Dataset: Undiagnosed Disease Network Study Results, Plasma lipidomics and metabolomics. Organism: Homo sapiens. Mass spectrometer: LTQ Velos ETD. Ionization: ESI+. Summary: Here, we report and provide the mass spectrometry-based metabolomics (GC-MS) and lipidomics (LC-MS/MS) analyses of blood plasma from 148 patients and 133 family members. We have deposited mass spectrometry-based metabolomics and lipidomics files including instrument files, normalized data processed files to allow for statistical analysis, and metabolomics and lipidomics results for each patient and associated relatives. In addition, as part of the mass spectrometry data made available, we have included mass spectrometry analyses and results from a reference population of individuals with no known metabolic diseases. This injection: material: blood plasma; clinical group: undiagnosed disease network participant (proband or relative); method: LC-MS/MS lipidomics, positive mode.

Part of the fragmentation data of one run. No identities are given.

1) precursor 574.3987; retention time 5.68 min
-----
524.715  100
556.399  66
520.522  65
557.434  38
555.586  14
466.743  14
539.233  12
351.855  11
455.845  9
487.424  9
-----

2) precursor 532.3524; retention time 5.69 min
-----
375.171  100
431.233  86
487.296  33
532.354  5
319.108  4
-----

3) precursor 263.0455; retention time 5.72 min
-----
245.148  100
217.163  13
221.144  11
135.054  9
203.114  9
165.097  8
151.077  8
201.219  7
189.066  7
109.042  7
-----

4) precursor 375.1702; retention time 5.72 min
-----
319.108  100
375.171  64
263.046  47
-----

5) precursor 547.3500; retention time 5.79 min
-----
529.440  100
538.171  76
530.339  62
487.309  41
538.910  33
528.542  31
488.356  17
475.292  10
417.183  8
489.330  8
-----

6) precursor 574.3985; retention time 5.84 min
-----
556.563  100
557.427  55
539.327  36
555.477  34
452.418  26
514.244  23
565.857  22
524.658  17
451.281  16
466.961  15
-----

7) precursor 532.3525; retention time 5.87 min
-----
487.305  100
431.229  30
515.384  12
487.972  2
375.195  2
-----

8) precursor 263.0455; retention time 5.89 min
-----
245.213  100
132.166  25
182.997  12
217.245  10
203.235  9
205.226  9
123.081  7
165.046  6
151.100  6
227.239  5
-----

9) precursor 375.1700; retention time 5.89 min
-----
319.109  100
375.172  68
263.047  60
320.113  11
264.050  5
-----

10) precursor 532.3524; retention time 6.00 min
-----
375.171  100
431.233  84
487.296  32
532.354  6
319.109  4
-----

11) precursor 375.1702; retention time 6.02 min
-----
319.108  100
375.171  61
263.046  45
-----

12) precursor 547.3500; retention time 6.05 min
-----
530.423  100
529.386  90
487.309  49
528.609  25
489.295  14
503.387  13
511.447  11
488.405  10
480.971  9
538.164  8
-----

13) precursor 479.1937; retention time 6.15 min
-----
423.188  100
461.362  90
460.337  26
419.344  24
447.326  22
339.112  18
443.340  17
438.311  12
421.368  12
433.444  11
-----

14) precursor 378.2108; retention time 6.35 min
-----
360.296  100
361.207  38
97.031  20
99.066  18
342.210  15
113.062  13
123.045  13
101.046  13
343.191  11
157.145  11
-----

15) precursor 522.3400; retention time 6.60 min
-----
504.358  100
184.017  65
503.415  34
185.027  27
186.032  17
502.392  4
505.035  4
486.516  3
485.421  3
413.498  2
-----

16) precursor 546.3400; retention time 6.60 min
-----
184.073  100
546.343  55
104.107  48
185.076  39
186.077  24
105.110  14
528.333  14
485.203  11
167.980  6
503.216  3
-----

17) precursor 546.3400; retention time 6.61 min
-----
527.346  100
528.317  49
183.965  32
184.976  9
529.325  6
485.166  4
526.494  3
185.965  3
-----

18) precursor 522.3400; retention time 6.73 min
-----
503.418  100
504.380  94
184.050  39
185.044  15
186.055  6
502.470  5
-----

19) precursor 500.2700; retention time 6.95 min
-----
439.219  100
457.214  91
482.252  18
377.231  2
-----

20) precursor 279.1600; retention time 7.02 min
-----
204.996  100
261.205  48
148.960  28
243.157  15
221.175  7
233.214  6
223.105  6
123.059  5
219.131  5
166.979  5
-----

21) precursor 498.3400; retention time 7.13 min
-----
184.073  100
185.076  43
186.077  33
498.346  4
480.334  4
104.106  4
-----

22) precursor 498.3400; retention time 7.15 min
-----
480.358  100
184.046  92
185.029  43
479.406  42
186.020  25
478.373  5
-----

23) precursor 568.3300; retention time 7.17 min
-----
509.262  100
104.107  38
568.332  13
146.982  5
-----

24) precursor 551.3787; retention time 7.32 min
-----
492.306  100
146.981  91
346.332  57
551.380  21
368.314  6
-----

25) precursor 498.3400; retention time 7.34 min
-----
184.073  100
104.106  38
185.076  35
498.344  31
186.077  17
105.110  11
480.333  9
479.331  8
-----

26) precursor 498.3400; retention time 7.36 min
-----
479.579  100
184.126  51
480.317  39
185.077  17
478.881  6
186.079  4
-----

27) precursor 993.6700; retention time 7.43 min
-----
184.073  100
497.343  65
104.107  58
496.340  56
498.345  20
185.077  16
479.332  12
478.329  10
105.110  9
480.334  4
-----

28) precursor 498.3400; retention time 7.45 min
-----
184.073  100
104.107  42
185.076  37
498.344  22
186.077  21
105.110  13
480.333  8
479.331  5
315.279  2
-----

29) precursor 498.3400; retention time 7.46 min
-----
479.379  100
480.367  57
184.057  30
185.078  11
104.046  8
478.538  4
186.038  4
105.078  3
-----

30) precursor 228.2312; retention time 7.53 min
-----
210.145  100
211.066  66
170.087  42
168.082  33
193.137  25
116.041  21
175.134  21
167.178  16
184.167  15
185.123  12
-----

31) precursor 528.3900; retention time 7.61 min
-----
510.359  100
511.375  47
183.973  43
-----

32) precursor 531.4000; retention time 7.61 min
-----
184.073  100
104.107  41
185.077  35
186.077  24
531.403  19
105.110  12
513.394  11
512.392  4
348.339  2
-----

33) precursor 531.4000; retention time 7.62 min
-----
513.411  100
512.422  85
184.010  37
185.021  13
186.021  6
511.502  4
-----

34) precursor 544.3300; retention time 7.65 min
-----
485.263  100
104.107  44
544.337  20
146.982  4
339.289  2
-----

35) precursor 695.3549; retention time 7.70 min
-----
686.687  100
637.387  74
677.585  40
659.312  34
678.524  28
635.474  24
687.559  23
656.951  21
658.595  20
545.469  15
-----

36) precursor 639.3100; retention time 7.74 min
-----
583.247  100
527.185  30
582.244  24
639.310  16
526.182  15
394.089  8
395.090  7
393.085  5
338.026  3
471.122  3
-----

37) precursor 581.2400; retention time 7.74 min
-----
581.243  100
525.180  87
393.086  52
337.024  35
469.118  21
526.184  20
239.047  7
147.117  6
394.090  6
470.121  4
-----

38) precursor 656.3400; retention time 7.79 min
-----
147.117  100
469.092  22
639.328  21
329.332  21
401.213  19
197.203  19
272.074  18
309.046  18
551.755  18
369.749  17
-----

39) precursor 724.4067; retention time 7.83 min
-----
706.436  100
637.418  56
707.474  48
638.331  43
660.375  38
713.120  30
663.643  27
367.316  25
688.696  25
533.204  22
-----

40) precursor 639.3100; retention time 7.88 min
-----
583.247  100
527.185  30
582.245  24
639.310  16
526.183  14
394.089  8
395.090  7
393.086  5
337.023  3
338.027  3
-----

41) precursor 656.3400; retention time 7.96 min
-----
639.403  100
638.535  11
600.441  10
571.399  6
599.446  3
596.314  3
637.511  3
598.459  2
524.525  2
597.468  2
-----

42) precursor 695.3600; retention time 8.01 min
-----
184.073  100
610.321  22
185.076  9
307.261  5
104.107  4
319.194  4
361.751  4
322.197  4
494.461  3
517.408  3
-----

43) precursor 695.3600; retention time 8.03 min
-----
677.459  100
610.369  92
637.386  60
184.054  55
510.295  41
676.664  41
635.446  38
678.493  37
686.753  32
663.483  26
-----

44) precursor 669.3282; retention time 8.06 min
-----
369.182  100
613.268  97
557.206  53
669.330  47
313.119  29
181.026  17
283.109  12
245.093  8
614.273  7
501.143  4
-----

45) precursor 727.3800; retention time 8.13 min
-----
669.329  100
727.385  38
613.266  34
369.181  7
557.203  3
655.395  2
-----

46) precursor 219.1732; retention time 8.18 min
-----
201.084  100
191.166  50
176.910  48
203.126  35
159.101  25
121.089  25
149.062  20
163.137  18
135.104  18
161.065  17
-----

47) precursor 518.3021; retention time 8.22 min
-----
254.032  100
384.232  78
420.211  70
356.290  41
434.199  38
402.221  34
462.286  33
448.228  32
406.165  25
259.160  22
-----

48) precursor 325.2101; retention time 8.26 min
-----
307.176  100
265.204  39
267.131  31
279.144  30
293.234  22
289.244  21
122.994  16
237.079  15
181.124  12
136.991  9
-----

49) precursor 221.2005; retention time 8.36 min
-----
203.078  100
161.118  17
179.178  12
163.161  12
109.089  10
175.126  10
177.018  10
193.078  9
146.994  7
136.992  5
-----

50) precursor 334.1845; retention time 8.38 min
-----
317.113  100
316.226  48
100.974  48
97.035  44
171.000  36
148.973  35
115.022  32
169.004  30
167.078  25
109.082  23
-----

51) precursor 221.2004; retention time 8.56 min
-----
203.137  100
175.086  39
179.164  31
163.142  29
161.082  24
133.080  23
165.171  17
111.099  15
193.143  14
137.139  11
-----

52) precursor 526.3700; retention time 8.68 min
-----
508.433  100
184.007  48
509.404  31
184.978  22
186.023  14
327.182  8
470.170  3
506.441  3
466.316  2
-----

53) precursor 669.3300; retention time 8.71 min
-----
613.267  100
669.330  79
369.182  62
557.205  36
313.119  14
181.026  6
283.109  6
245.094  3
339.172  2
383.197  2
-----

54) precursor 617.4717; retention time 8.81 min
-----
337.193  100
339.223  60
599.452  9
335.299  2
557.351  2
-----

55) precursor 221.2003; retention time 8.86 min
-----
203.230  100
163.063  34
175.214  23
161.067  20
148.990  12
193.180  11
177.153  10
179.201  10
123.124  10
165.113  10
-----

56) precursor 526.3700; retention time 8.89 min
-----
184.073  100
104.107  40
185.076  34
526.375  23
186.077  20
105.110  12
508.364  10
507.363  6
-----

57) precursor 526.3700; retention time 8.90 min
-----
507.425  100
508.344  32
184.025  26
185.010  8
506.689  3
-----

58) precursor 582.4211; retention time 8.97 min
-----
524.331  100
565.329  51
283.211  13
526.250  3
524.970  3
-----

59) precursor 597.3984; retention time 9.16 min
-----
219.106  100
579.570  12
580.351  10
578.456  3
524.315  3
203.053  2
-----

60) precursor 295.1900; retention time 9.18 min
-----
277.235  100
263.218  29
235.214  15
259.328  15
249.300  12
207.126  11
195.200  10
237.203  10
123.023  9
221.124  9
-----

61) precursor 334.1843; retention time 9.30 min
-----
317.135  100
100.967  37
316.241  35
170.972  32
169.082  31
97.020  30
149.003  29
299.192  28
166.978  27
99.033  21
-----

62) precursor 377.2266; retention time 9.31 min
-----
99.044  100
97.064  70
360.204  52
318.143  45
123.080  42
241.747  40
138.092  38
269.105  37
330.902  36
309.368  32
-----

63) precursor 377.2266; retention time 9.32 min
-----
361.216  100
360.240  90
343.230  32
248.168  29
97.065  27
157.022  24
318.138  23
113.128  19
315.170  19
108.997  19
-----

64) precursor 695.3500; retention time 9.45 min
-----
659.435  100
677.405  57
635.466  32
637.341  31
413.214  13
457.237  13
364.038  12
365.127  12
575.458  10
475.053  9
-----

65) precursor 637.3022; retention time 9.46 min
-----
637.309  100
581.245  12
393.072  10
525.171  3
337.006  3
469.112  2
413.040  1
449.116  1
363.138  1
356.205  1
-----

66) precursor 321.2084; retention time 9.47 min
-----
303.180  100
285.140  21
261.190  16
275.225  14
302.307  13
279.172  11
195.094  10
233.097  9
263.195  9
123.023  7
-----

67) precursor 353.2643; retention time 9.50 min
-----
353.265  100
265.140  2
209.078  1
335.137  1
-----

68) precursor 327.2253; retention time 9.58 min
-----
309.308  100
267.194  39
253.161  22
123.063  22
132.999  21
251.034  19
197.052  18
285.288  15
281.284  15
269.131  15
-----

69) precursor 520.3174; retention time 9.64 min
-----
502.527  100
503.426  89
360.437  42
239.166  34
460.222  18
456.468  18
501.513  14
240.170  14
303.253  11
264.268  9
-----

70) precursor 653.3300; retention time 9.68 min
-----
369.181  100
653.336  38
447.168  35
373.187  15
597.272  10
181.026  10
597.226  8
621.309  6
353.187  5
391.106  4
-----

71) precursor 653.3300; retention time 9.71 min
-----
369.220  100
447.208  29
597.266  25
373.176  4
621.363  3
-----

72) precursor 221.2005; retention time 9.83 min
-----
203.085  100
175.129  30
163.032  30
161.050  29
137.119  21
193.076  18
111.072  18
179.148  16
125.117  13
165.140  10
-----

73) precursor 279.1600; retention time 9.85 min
-----
205.044  100
261.242  89
149.055  22
109.128  10
219.135  10
137.030  9
123.122  9
167.058  9
95.116  9
151.087  8
-----

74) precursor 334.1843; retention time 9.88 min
-----
317.277  100
171.115  46
148.993  39
316.336  39
169.070  38
101.057  32
114.994  30
109.026  25
157.075  23
113.029  23
-----

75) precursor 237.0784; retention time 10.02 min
-----
219.133  100
179.054  22
177.144  15
195.107  13
191.170  12
122.984  11
163.137  8
104.143  7
201.214  6
137.102  5
-----

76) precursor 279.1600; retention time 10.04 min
-----
204.986  100
261.146  71
148.961  29
243.123  21
166.988  8
123.017  8
219.170  8
221.141  7
137.055  7
233.213  6
-----

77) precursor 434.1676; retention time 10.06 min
-----
385.116  100
416.321  52
417.132  48
237.037  30
415.335  18
399.196  13
398.201  7
374.280  5
113.092  4
123.057  4
-----

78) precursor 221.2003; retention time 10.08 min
-----
203.168  100
161.198  38
175.159  28
193.125  22
179.136  21
165.131  20
162.981  17
109.077  11
113.114  10
135.043  9
-----

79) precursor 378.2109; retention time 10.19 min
-----
113.999  100
360.312  86
361.311  64
97.075  27
123.108  24
99.115  24
318.197  22
115.084  22
165.106  17
141.080  17
-----

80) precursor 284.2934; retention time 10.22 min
-----
224.121  100
266.141  81
267.215  46
248.247  10
238.214  9
225.087  9
124.116  8
226.216  7
133.074  6
220.134  5
-----

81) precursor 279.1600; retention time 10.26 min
-----
204.978  100
261.156  61
148.946  26
243.240  13
219.131  10
137.003  8
233.182  8
167.049  7
223.068  6
123.070  5
-----

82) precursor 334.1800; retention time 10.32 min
-----
317.283  100
299.255  28
316.317  15
171.022  12
101.052  12
224.144  10
123.106  10
108.990  9
238.213  8
97.052  8
-----

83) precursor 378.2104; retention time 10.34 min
-----
360.235  100
361.236  44
97.108  33
343.159  24
114.026  22
320.163  21
114.994  21
141.025  20
318.075  19
165.092  19
-----

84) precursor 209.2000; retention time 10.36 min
-----
191.167  100
148.988  39
167.132  35
135.096  13
153.053  11
181.235  11
151.036  10
163.085  9
192.143  8
113.061  6
-----

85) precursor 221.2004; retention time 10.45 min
-----
203.142  100
175.137  34
193.102  23
161.049  20
125.084  19
179.155  18
204.122  13
108.989  12
113.023  11
163.137  11
-----

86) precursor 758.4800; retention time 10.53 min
-----
184.073  100
505.232  30
758.480  11
407.251  9
374.206  8
385.271  5
355.073  5
281.053  5
120.966  5
283.262  4
-----

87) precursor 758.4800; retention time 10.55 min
-----
505.267  100
740.347  53
741.568  51
699.585  31
184.103  23
374.163  23
698.106  23
503.260  15
281.096  15
700.587  14
-----

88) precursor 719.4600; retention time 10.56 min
-----
184.073  100
191.143  73
192.146  47
607.236  33
135.080  11
193.148  9
185.077  8
663.293  7
637.414  6
136.083  5
-----

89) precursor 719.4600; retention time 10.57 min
-----
702.431  100
646.326  24
701.710  22
663.343  10
645.474  10
700.922  5
192.032  4
191.112  4
659.422  4
589.391  3
-----

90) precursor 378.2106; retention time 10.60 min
-----
360.242  100
361.203  91
115.024  38
248.098  38
99.081  28
157.051  28
122.846  26
97.056  25
318.149  25
114.048  24
-----

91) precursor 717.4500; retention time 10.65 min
-----
700.459  100
644.397  23
699.653  20
191.082  9
532.329  7
643.782  5
657.375  5
659.481  3
698.539  3
588.293  2
-----

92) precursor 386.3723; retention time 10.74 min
-----
369.247  100
368.267  48
331.205  19
341.206  16
328.133  14
323.218  9
181.118  8
326.104  7
351.186  7
255.158  7
-----

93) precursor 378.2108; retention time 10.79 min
-----
360.273  100
361.254  65
113.079  30
115.027  28
157.000  24
123.028  21
99.063  20
317.892  20
248.138  19
320.189  16
-----

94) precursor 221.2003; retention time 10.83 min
-----
203.136  100
175.086  26
163.058  23
161.079  20
179.042  18
165.137  13
177.078  13
162.064  11
193.082  10
113.041  8
-----

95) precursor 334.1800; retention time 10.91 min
-----
317.179  100
171.004  25
97.044  20
299.253  19
316.150  18
113.057  18
101.044  17
115.133  16
149.024  14
169.031  14
-----

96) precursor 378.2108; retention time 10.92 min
-----
186.075  100
170.046  95
97.065  89
99.044  86
141.091  72
114.066  68
123.080  67
113.059  54
202.102  51
115.074  46
-----

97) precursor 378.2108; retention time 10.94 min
-----
360.253  100
361.160  55
97.127  29
98.989  28
337.141  27
114.988  27
113.023  25
343.243  23
315.174  21
262.185  21
-----

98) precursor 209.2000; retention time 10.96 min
-----
191.081  100
166.971  40
149.068  30
151.107  11
182.217  11
181.091  11
139.080  10
121.144  9
163.202  8
192.015  8
-----

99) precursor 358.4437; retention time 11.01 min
-----
341.134  100
340.161  32
323.103  24
298.182  13
281.219  12
313.193  7
322.315  7
284.169  6
112.950  5
270.101  5
-----

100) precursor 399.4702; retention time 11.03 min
-----
299.082  100
358.393  85
381.194  34
198.954  13
311.101  10
353.236  10
296.267  8
339.214  8
376.362  7
255.101  7
-----
